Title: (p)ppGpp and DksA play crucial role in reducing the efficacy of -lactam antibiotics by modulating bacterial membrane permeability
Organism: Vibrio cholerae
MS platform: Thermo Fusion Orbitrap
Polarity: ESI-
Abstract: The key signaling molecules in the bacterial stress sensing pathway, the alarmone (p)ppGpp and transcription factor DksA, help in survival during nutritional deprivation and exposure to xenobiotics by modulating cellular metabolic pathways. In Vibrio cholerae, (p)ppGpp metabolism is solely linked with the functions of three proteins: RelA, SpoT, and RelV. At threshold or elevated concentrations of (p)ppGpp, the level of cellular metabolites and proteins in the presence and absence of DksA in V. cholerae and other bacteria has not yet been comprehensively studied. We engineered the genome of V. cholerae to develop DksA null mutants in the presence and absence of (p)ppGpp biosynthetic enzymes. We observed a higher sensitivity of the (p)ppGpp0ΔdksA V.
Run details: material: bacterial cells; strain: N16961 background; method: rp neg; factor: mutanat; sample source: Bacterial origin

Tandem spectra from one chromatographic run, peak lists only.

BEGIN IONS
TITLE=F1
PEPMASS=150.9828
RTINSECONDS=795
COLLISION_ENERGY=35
63.0028 100
94.9925 46
109.9807 44
125.0592 51
END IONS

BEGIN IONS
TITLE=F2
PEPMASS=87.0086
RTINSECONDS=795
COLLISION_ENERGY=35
50.5031 99
52.2879 100
53.0462 97
57.9804 95
64.1161 98
END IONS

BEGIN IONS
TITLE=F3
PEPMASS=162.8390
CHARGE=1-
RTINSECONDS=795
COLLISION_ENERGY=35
55.0162 41
61.9881 56
70.9397 45
80.0087 43
131.0499 42
139.0924 51
162.8387 100
END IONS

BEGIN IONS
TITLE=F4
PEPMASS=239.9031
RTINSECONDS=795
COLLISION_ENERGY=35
71.9244 78
93.1197 85
104.0161 94
153.8050 77
156.0362 81
229.1790 100
END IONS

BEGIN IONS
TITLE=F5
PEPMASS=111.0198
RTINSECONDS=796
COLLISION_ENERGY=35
65.3669 65
78.9585 100
81.4229 71
81.5035 84
92.6833 71
END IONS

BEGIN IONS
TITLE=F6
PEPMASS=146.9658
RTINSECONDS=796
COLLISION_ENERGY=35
61.9881 100
END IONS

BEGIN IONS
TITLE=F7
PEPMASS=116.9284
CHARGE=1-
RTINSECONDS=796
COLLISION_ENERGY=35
50.7777 5
56.6757 5
60.4802 5
61.4506 6
64.2932 5
73.0291 15
92.5965 6
93.6899 5
99.9256 100
116.9282 74
END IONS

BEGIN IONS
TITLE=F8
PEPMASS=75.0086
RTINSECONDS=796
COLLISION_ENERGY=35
51.5915 16
61.3769 19
61.9225 16
68.0876 15
68.8016 16
72.3985 19
75.0085 100
END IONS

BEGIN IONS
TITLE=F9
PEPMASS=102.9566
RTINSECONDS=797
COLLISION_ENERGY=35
61.2964 100
64.4472 75
91.6143 85
93.8688 83
END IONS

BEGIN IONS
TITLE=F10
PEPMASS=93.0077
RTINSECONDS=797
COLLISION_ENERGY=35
53.3376 96
57.6747 100
60.4406 97
63.5569 98
74.9834 93
END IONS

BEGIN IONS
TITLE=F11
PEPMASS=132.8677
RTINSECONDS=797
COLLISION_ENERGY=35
52.9476 24
75.8301 20
83.1382 26
84.5137 21
95.8292 24
127.6455 22
132.8673 100
END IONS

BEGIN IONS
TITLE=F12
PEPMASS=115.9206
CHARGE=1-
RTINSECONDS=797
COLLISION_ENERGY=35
55.6424 49
57.9978 53
61.4019 41
66.4792 55
91.7125 50
99.9254 100
END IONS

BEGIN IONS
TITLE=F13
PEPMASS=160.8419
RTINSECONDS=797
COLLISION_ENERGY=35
55.9816 56
59.0176 48
132.9805 56
160.8417 100
END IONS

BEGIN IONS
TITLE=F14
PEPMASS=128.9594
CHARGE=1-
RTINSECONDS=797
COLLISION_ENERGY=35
50.1011 90
50.1651 100
58.1392 80
97.9509 83
END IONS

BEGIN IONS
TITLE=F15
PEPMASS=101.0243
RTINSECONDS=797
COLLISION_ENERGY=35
59.2389 100
74.4345 96
END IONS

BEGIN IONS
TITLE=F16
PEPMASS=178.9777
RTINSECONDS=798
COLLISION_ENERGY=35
72.0749 4
81.8788 3
90.9242 5
90.9978 100
94.9926 10
112.0554 4
134.9876 100
164.1224 4
171.0425 3
178.9773 11
END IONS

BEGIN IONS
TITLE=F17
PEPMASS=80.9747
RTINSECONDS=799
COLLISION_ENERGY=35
59.6645 100
63.2080 91
END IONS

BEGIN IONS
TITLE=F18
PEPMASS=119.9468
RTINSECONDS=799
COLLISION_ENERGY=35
60.4840 11
61.9881 100
72.5503 8
80.6820 9
92.8199 8
END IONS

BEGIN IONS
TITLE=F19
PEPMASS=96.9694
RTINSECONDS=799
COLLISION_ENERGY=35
75.0046 10
78.9587 98
79.9570 100
END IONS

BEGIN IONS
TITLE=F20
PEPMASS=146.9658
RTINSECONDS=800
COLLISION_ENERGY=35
61.9881 100
END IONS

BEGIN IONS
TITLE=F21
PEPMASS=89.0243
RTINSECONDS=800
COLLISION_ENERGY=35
50.3131 19
60.0428 19
66.8275 16
78.9314 19
89.0241 100
END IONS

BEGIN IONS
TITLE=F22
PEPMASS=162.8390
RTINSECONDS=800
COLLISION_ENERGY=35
61.9880 86
62.9318 65
107.9185 55
162.8391 100
END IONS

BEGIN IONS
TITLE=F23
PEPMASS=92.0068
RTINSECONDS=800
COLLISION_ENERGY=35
50.3106 85
51.0518 81
55.6862 72
59.4544 66
67.0128 100
74.4033 80
END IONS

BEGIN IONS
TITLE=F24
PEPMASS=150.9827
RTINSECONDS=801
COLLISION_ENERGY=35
61.0542 46
63.0028 95
106.9927 100
END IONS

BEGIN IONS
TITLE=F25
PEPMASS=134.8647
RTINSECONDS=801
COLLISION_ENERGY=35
89.0240 100
95.9718 26
134.8648 88
END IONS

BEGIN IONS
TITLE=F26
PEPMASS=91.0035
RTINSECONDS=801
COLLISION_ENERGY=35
60.4267 96
86.6266 99
87.0911 100
END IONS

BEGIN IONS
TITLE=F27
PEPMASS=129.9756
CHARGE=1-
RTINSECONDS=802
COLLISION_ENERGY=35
61.9881 100
END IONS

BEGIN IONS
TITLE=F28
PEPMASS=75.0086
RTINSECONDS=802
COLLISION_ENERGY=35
75.0085 100
END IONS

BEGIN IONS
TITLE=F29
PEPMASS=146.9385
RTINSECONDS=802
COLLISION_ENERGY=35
61.9881 100
END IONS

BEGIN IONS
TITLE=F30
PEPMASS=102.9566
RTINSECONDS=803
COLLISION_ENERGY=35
64.9191 90
67.1282 80
70.9181 100
89.4884 92
96.7986 96
END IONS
